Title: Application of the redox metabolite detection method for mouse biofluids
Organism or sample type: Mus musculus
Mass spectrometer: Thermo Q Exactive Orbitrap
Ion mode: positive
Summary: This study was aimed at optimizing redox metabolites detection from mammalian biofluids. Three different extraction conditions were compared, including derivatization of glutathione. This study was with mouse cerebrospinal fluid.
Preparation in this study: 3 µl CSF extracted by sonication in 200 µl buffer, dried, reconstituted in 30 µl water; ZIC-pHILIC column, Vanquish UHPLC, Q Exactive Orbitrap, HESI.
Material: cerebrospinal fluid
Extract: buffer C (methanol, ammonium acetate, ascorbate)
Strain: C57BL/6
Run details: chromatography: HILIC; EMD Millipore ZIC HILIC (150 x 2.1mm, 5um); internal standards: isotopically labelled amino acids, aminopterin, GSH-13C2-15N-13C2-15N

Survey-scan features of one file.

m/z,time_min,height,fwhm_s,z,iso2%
388.803,20.51,3.0e4,23,-,-
242.910,20.51,2.6e4,35,-,-
194.877,20.51,2.1e4,15,-,-
178.873,20.51,2.0e4,17,-,-
244.190,20.51,1.8e4,27,-,-
294.206,20.51,1.3e4,15,-,-
193.134,20.51,1.2e4,9,-,-
94.930,20.53,4.1e4,26,-,-
252.048,20.53,3.0e4,47,-,-
74.098,20.53,2.8e4,17,-,-
355.105,20.53,2.8e4,45,-,-
201.160,20.53,2.1e4,33,-,-
494.767,20.53,1.8e4,18,-,-
152.071,20.53,1.7e4,23,-,-
152.118,20.53,1.1e4,11,-,-
322.831,20.56,3.5e4,26,-,-
140.118,20.56,2.8e4,81,-,-
232.040,20.56,2.7e4,12,-,-
277.094,20.56,2.6e4,33,-,-
394.846,20.56,2.5e4,26,-,-
338.852,20.56,2.2e4,33,-,-
573.220,20.56,2.1e4,36,-,-
164.128,20.56,2.1e4,44,-,-
284.149,20.56,1.5e4,15,-,-
234.148,20.56,1.4e4,11,-,-
213.148,20.56,1.2e4,17,-,-
162.899,20.58,7.0e4,27,-,-
78.956,20.58,5.9e4,44,-,-
234.869,20.58,4.3e4,20,-,-
428.795,20.58,3.2e4,21,-,-
350.847,20.58,2.3e4,41,-,-
185.092,20.58,1.7e4,14,-,-
262.165,20.58,1.7e4,23,-,-
138.066,20.58,1.7e4,20,-,-
138.017,20.58,1.6e4,9,-,-
284.837,20.58,1.3e4,15,-,-
488.357,20.58,9.9e3,12,-,-
282.839,20.61,5.1e4,23,-,-
216.868,20.61,2.2e4,21,-,-
200.894,20.63,8.0e4,29,-,-
300.841,20.63,2.9e4,32,-,-
454.813,20.63,1.7e4,14,-,-
760.219,20.63,1.6e4,21,-,-
88.112,20.63,1.5e4,8,-,-
356.889,20.63,1.5e4,20,-,-
328.873,20.63,1.5e4,18,-,-
152.924,20.63,1.4e4,17,-,-
314.897,20.63,1.4e4,15,-,-
87.044,20.66,1.7e4,23,-,-
227.200,20.66,1.7e4,11,-,-
157.097,20.66,1.5e4,18,-,-
178.903,20.68,4.7e4,33,-,-
240.096,20.68,1.5e4,12,-,-
124.076,20.73,1.7e4,33,-,-
181.159,20.73,1.3e4,20,-,-
313.933,20.73,1.1e4,11,-,-
188.129,20.76,2.2e4,23,-,-
137.025,20.76,1.9e4,23,-,-
456.812,20.76,1.6e4,27,-,-
139.018,20.78,5.9e4,35,-,-
98.984,20.78,2.9e4,21,-,-
277.179,20.78,1.7e4,29,-,-
197.117,20.78,1.4e4,24,-,-
83.085,20.78,1.3e4,14,-,-
416.830,20.78,1.3e4,26,-,-
239.102,20.78,1.2e4,17,-,-
200.173,20.81,1.3e4,8,-,-
258.888,20.86,2.1e4,9,-,-
390.830,20.89,1.9e4,9,-,-
129.139,20.89,1.6e4,12,-,-
